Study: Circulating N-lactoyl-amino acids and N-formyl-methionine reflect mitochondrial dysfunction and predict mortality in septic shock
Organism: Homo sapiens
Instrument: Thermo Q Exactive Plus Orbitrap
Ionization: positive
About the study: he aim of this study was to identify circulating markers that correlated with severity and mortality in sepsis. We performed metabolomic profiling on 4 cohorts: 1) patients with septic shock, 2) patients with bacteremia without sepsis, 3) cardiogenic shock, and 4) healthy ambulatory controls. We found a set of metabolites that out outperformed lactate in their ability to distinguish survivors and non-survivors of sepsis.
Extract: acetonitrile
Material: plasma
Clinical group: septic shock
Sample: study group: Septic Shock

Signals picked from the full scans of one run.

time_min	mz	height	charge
1.76	184.060	1.6e5	-
1.76	144.982	1.6e5	-
1.76	250.126	1.3e5	-
1.76	172.097	6.4e4	-
1.76	458.326	6.4e4	-
1.76	280.264	6.2e4	-
1.78	478.293	8.2e5	1
1.78	900.800	6.4e5	1
1.78	872.770	6.1e5	1
1.78	898.785	5.7e5	1
1.78	365.232	3.8e5	-
1.78	896.769	3.3e5	1
1.78	454.293	3.2e5	1
1.78	340.248	2.8e5	-
1.78	112.051	2.6e5	-
1.78	201.044	1.8e5	-
1.78	926.816	1.5e5	1
1.78	928.831	1.3e5	-
1.78	870.753	1.2e5	1
1.78	937.795	7.2e4	-
1.78	141.102	6.1e4	-
1.78	113.071	5.7e4	-
1.78	109.101	5.0e4	-
1.80	468.308	1.5e5	-
1.80	849.773	1.3e5	-
1.80	924.801	1.2e5	1
1.80	913.796	1.2e5	-
1.80	414.321	8.6e4	-
1.80	132.102	8.4e4	-
1.80	154.086	7.4e4	-
1.80	315.134	7.4e4	-
1.80	824.554	6.1e4	-
1.80	741.276	5.8e4	-
1.80	598.266	4.8e4	-
1.82	272.010	5.6e5	1
1.82	400.342	4.3e5	-
1.82	673.527	2.4e5	-
1.82	78.173	2.3e5	-
1.82	904.591	2.2e5	-
1.82	102.055	2.0e5	-
1.82	425.345	1.8e5	-
1.82	144.102	1.4e5	-
1.82	78.285	8.1e4	-
1.82	331.248	5.6e4	-
1.82	177.102	5.6e4	-
1.82	715.574	5.0e4	-
1.84	205.086	5.7e5	1
1.84	500.304	2.2e5	-
1.84	482.294	1.6e5	1
1.84	398.327	1.6e5	-
1.84	211.075	1.5e5	-
1.84	880.590	9.0e4	-
1.84	146.060	7.5e4	-
1.84	101.073	6.5e4	-
1.84	199.180	5.8e4	-
1.86	225.999	6.7e5	1
1.86	256.075	4.5e5	-
1.86	361.183	3.1e5	-
1.86	339.201	2.5e5	-
1.86	903.819	2.2e5	-
1.86	397.160	1.9e5	-
1.86	372.311	1.7e5	-
1.86	218.092	1.6e5	-
1.86	159.080	1.4e5	-
1.86	915.811	1.3e5	-
1.86	939.812	1.1e5	1
1.86	412.306	1.1e5	-
1.86	198.033	1.0e5	-
1.86	396.311	8.5e4	-
1.86	383.331	8.3e4	-
1.86	155.107	6.6e4	-
1.86	271.108	6.5e4	-
1.86	258.134	6.4e4	-
1.86	723.541	6.3e4	-
1.86	138.055	5.5e4	-
1.86	314.128	5.1e4	-
1.86	563.265	4.9e4	-
1.86	197.001	4.8e4	-
1.86	329.005	4.4e4	-
1.88	126.012	6.2e5	-
1.88	370.295	3.2e5	-
1.88	259.079	2.6e5	-
1.88	189.026	1.5e5	-
1.88	227.060	1.4e5	-
1.88	149.071	1.3e5	-
1.88	375.178	1.3e5	-
1.88	100.079	1.1e5	-
1.88	188.092	8.1e4	-
1.88	942.830	6.9e4	-
1.88	349.139	6.3e4	-
1.88	522.286	6.0e4	-
1.88	140.082	6.0e4	-
1.88	847.757	5.9e4	-
1.88	199.144	5.7e4	-
1.88	330.246	5.5e4	-
1.88	141.066	4.5e4	-
1.90	246.068	3.0e5	-
1.90	267.052	2.0e5	-
1.90	84.044	1.7e5	-
1.90	192.159	1.6e5	-
1.90	190.090	9.5e4	-
1.90	178.090	7.8e4	-
1.90	286.165	6.4e4	-
1.92	848.769	2.1e5	-
1.92	303.123	1.5e5	-
1.92	173.071	1.0e5	-
1.92	399.157	6.3e4	-
1.92	187.144	5.2e4	-
1.92	377.175	4.4e4	-
1.94	396.111	1.4e5	-
1.94	941.827	1.1e5	-
1.94	434.286	8.1e4	-
1.94	245.194	7.6e4	-
1.94	929.834	7.3e4	1
1.94	227.175	6.8e4	-
1.94	943.840	5.7e4	-
1.94	328.231	5.7e4	-
1.94	240.180	4.9e4	-
1.94	605.237	4.3e4	-
1.96	327.201	2.2e5	-
1.96	132.044	2.0e5	-
1.96	850.783	1.2e5	-
1.96	184.170	9.8e4	-
1.96	914.799	7.8e4	-
1.96	302.244	5.9e4	-
1.96	877.726	5.5e4	-
1.96	349.183	5.4e4	-
1.96	159.076	4.9e4	-
1.96	522.223	4.5e4	-
1.98	874.785	7.6e5	1
1.98	300.202	7.5e5	1
1.98	239.149	6.8e5	1
1.98	540.152	3.2e5	-
1.98	283.175	3.0e5	1
1.98	256.175	2.5e5	-
1.98	158.060	1.8e5	-
1.98	421.204	1.3e5	-
1.98	115.050	1.3e5	-
1.98	157.076	9.1e4	-
1.98	212.149	8.1e4	-
1.98	146.980	7.0e4	-
1.98	376.096	6.9e4	-
1.98	296.135	6.4e4	-
1.98	409.183	6.2e4	-
1.98	178.035	4.7e4	-
1.98	903.740	4.5e4	-
1.98	341.153	4.3e4	-
2.00	195.123	8.9e5	1
2.00	201.135	5.8e5	1
2.00	902.815	3.9e5	-
2.00	225.069	1.6e5	-
2.00	165.066	1.6e5	-
2.00	565.362	1.4e5	-
2.00	904.828	1.3e5	-
2.00	371.227	1.1e5	-
2.00	223.054	8.9e4	-
2.00	142.086	8.3e4	-
2.00	265.705	7.7e4	-
2.00	371.163	7.7e4	-
2.00	905.756	7.5e4	-
2.00	133.086	7.2e4	-
2.00	144.079	6.3e4	-
2.00	183.113	6.1e4	-
2.00	217.105	6.0e4	-
2.00	889.797	5.4e4	-
2.00	161.018	5.1e4	-
2.00	393.209	4.5e4	-
2.01	151.096	3.7e5	-
2.01	330.170	3.5e5	1
2.01	165.063	2.6e5	-
2.01	608.385	2.4e5	1
2.01	298.097	1.5e5	-
2.01	258.066	1.3e5	-
2.01	557.431	1.1e5	-
2.01	879.740	1.1e5	-
2.01	245.050	1.0e5	-
2.01	556.126	9.8e4	-
2.01	916.815	9.8e4	1
2.01	89.060	7.4e4	-
2.01	289.248	6.6e4	-
2.01	172.072	6.5e4	-
2.01	741.276	6.1e4	-
2.01	181.037	4.7e4	-
2.03	188.139	4.4e5	1
2.03	279.219	1.8e5	-
2.03	230.186	1.3e5	-
2.03	168.123	1.1e5	-
2.03	335.222	4.5e4	-
2.05	243.182	6.6e5	1
2.05	253.133	2.1e5	-
2.05	223.084	7.7e4	-
2.05	98.060	7.3e4	-
2.05	173.078	7.0e4	-
2.05	905.594	6.9e4	-
2.07	126.091	1.1e6	1
2.07	126.066	3.0e5	-
2.07	143.118	2.1e5	-
2.07	147.055	5.7e4	-
2.07	216.171	4.6e4	-
2.09	226.180	5.1e5	-
2.09	125.107	4.4e5	-
2.09	207.110	4.1e5	-
2.09	212.118	2.5e5	-
2.09	378.160	2.5e5	-
2.09	173.129	1.6e5	-
2.09	186.126	1.2e5	-
2.09	415.113	1.0e5	-
2.09	119.090	8.8e4	-
2.09	652.411	7.8e4	-
2.09	79.021	7.7e4	-
2.09	753.306	4.7e4	-
2.09	199.108	4.3e4	-
2.11	393.132	8.0e5	-
2.11	244.191	6.1e5	-
2.11	301.060	5.4e5	-
2.11	564.359	5.0e5	-
2.11	254.084	2.2e5	-
2.11	258.218	1.2e5	-
2.11	464.181	8.3e4	-
2.11	279.721	7.1e4	-
2.11	370.165	5.2e4	-
2.11	431.068	4.6e4	-
2.13	299.139	1.1e6	1
2.13	250.093	1.3e5	-
2.13	266.173	8.9e4	-
2.13	116.107	7.5e4	-
2.13	603.534	7.3e4	-
2.13	851.788	7.2e4	-
2.13	395.128	5.4e4	-
2.13	580.260	5.2e4	-
2.13	800.672	4.8e4	-
2.13	193.097	4.4e4	-
2.13	312.155	4.4e4	-
2.15	97.076	8.8e4	-
2.15	227.183	7.8e4	-
2.15	880.590	5.9e4	-
2.15	331.205	5.7e4	-
2.17	307.201	1.5e5	-
2.17	337.142	1.1e5	-
2.17	541.155	8.8e4	-
2.17	302.064	6.2e4	-
2.17	237.148	4.9e4	-
2.17	226.082	4.9e4	-
2.19	377.157	1.1e6	-
2.19	104.071	5.8e5	-
2.19	167.074	5.5e5	-
2.19	463.232	4.0e5	1
2.19	261.065	3.6e5	1
2.19	113.035	3.1e5	-
2.19	400.233	2.8e5	1
2.19	95.024	2.3e5	-
2.19	333.144	2.2e5	1
2.19	244.058	1.9e5	-
2.19	91.054	1.8e5	-
2.19	75.055	1.7e5	-
2.19	97.040	1.2e5	-
2.19	155.070	1.0e5	-
2.19	503.296	8.0e4	-
2.19	195.113	7.8e4	-
2.19	905.833	7.1e4	-
2.19	177.121	6.4e4	-
2.19	692.366	5.3e4	-
2.21	220.060	1.0e6	1
2.21	163.112	9.7e5	1
2.21	284.131	5.5e5	1
2.21	194.066	4.0e5	-
2.21	290.020	3.8e5	-
2.21	384.079	3.7e5	1
2.21	399.139	2.9e5	1
2.21	494.324	2.8e5	1
2.21	219.138	2.6e5	-
2.21	568.339	2.5e5	1
2.21	302.215	2.3e5	1
2.21	292.018	2.2e5	-
2.21	342.170	1.7e5	1
2.21	217.097	1.6e5	-
2.21	179.143	1.2e5	-
2.21	373.176	1.1e5	-
2.21	150.099	1.1e5	-
2.21	878.810	9.7e4	-
2.21	149.063	8.2e4	-
2.21	478.197	7.3e4	-
2.21	318.142	6.7e4	-
2.21	357.235	6.4e4	-
2.21	578.245	6.2e4	-
2.21	337.164	6.0e4	-
2.21	121.065	5.7e4	-
2.21	313.154	5.5e4	-
2.21	570.356	5.2e4	-
2.21	177.134	5.1e4	-
2.21	117.070	4.6e4	-
2.21	139.123	4.2e4	-
2.23	416.228	8.7e5	1
2.23	544.339	5.9e5	1
2.23	135.080	5.4e5	-
2.23	130.159	3.6e5	-
2.23	354.163	3.4e5	1
2.23	526.292	3.0e5	-
2.23	394.135	1.6e5	-
2.23	194.104	1.2e5	-
2.23	370.186	1.2e5	-
2.23	153.059	9.6e4	-
2.23	473.193	8.7e4	-
2.23	413.228	8.1e4	-
2.23	212.164	7.2e4	-
2.23	164.074	7.2e4	-
2.23	251.128	5.5e4	-
2.23	414.321	5.4e4	-
2.23	341.252	4.8e4	-
2.23	236.164	4.7e4	-
2.23	108.053	4.4e4	-
2.23	486.197	4.3e4	-
2.25	546.355	2.7e5	1
2.25	492.191	5.6e4	-
2.27	127.087	8.6e4	-
2.27	484.312	6.4e4	-
2.27	95.049	5.7e4	-
2.27	307.154	5.2e4	-
2.29	149.096	1.1e6	-
2.29	107.049	5.4e5	-
2.29	471.197	2.7e5	1
2.29	317.138	2.7e5	-
2.29	274.183	2.2e5	-
2.29	154.063	1.5e5	-
2.29	118.065	1.2e5	-
2.29	205.122	9.1e4	-
2.29	485.214	8.5e4	-
2.29	108.044	8.1e4	-
2.29	136.084	7.1e4	-
2.29	163.042	6.7e4	-
2.29	449.214	6.0e4	-
2.29	246.181	5.5e4	-
2.29	276.199	5.5e4	-
2.29	455.296	5.1e4	-
2.29	147.080	5.1e4	-
2.31	154.050	7.2e5	1
2.31	597.287	4.5e5	1
2.31	482.324	2.9e5	1
2.31	658.287	2.6e5	1
2.31	429.223	2.2e5	1
2.31	328.248	2.2e5	1
2.31	542.322	1.7e5	1
2.31	110.035	1.4e5	-
2.31	462.202	1.0e5	-
2.31	527.296	9.8e4	-
2.31	482.360	9.1e4	-
2.31	127.050	9.0e4	-
2.31	450.051	8.8e4	-
2.31	486.123	8.3e4	-
2.31	438.298	8.2e4	-
2.31	259.111	8.0e4	-
2.31	522.222	7.2e4	-
2.31	179.048	7.1e4	-
2.31	242.090	7.0e4	-
2.31	105.070	6.9e4	-
2.31	285.181	6.6e4	-
2.31	318.254	6.5e4	-
2.31	524.274	5.7e4	-
2.31	602.243	5.4e4	-
2.31	402.212	5.3e4	-
2.31	488.983	5.1e4	-
2.31	381.227	5.1e4	-
2.31	418.322	5.1e4	-
2.31	544.382	5.0e4	-
2.31	220.141	5.0e4	-
2.31	328.121	4.3e4	-
2.33	335.149	8.9e5	1
2.33	518.322	5.3e5	1
2.33	224.066	5.3e5	1
2.33	218.150	3.7e5	-
2.33	480.309	2.8e5	-
2.33	259.177	2.5e5	-
2.33	263.075	2.4e5	-
2.33	242.077	1.6e5	-
2.33	161.100	1.4e5	-
2.33	534.295	1.2e5	-
2.33	468.308	1.2e5	-
2.33	123.092	1.1e5	-
2.33	112.076	1.0e5	-
2.33	763.315	1.0e5	-
2.33	448.305	9.8e4	-
2.33	176.058	9.3e4	-
2.33	504.276	9.2e4	-
2.33	757.271	7.4e4	-
2.33	508.376	7.3e4	-
2.33	176.071	7.1e4	-
2.33	230.175	6.6e4	-
2.33	127.061	5.8e4	-
2.33	84.081	5.0e4	-
2.33	500.275	4.8e4	-
2.33	141.102	4.7e4	-
2.35	116.071	4.8e5	-
2.35	124.076	1.8e5	-
2.35	238.107	9.6e4	-
2.35	554.393	5.0e4	-
2.35	744.295	4.8e4	-
2.35	528.308	4.5e4	-
2.35	213.160	4.3e4	-
2.37	151.061	2.9e5	-
2.37	103.039	9.4e4	-
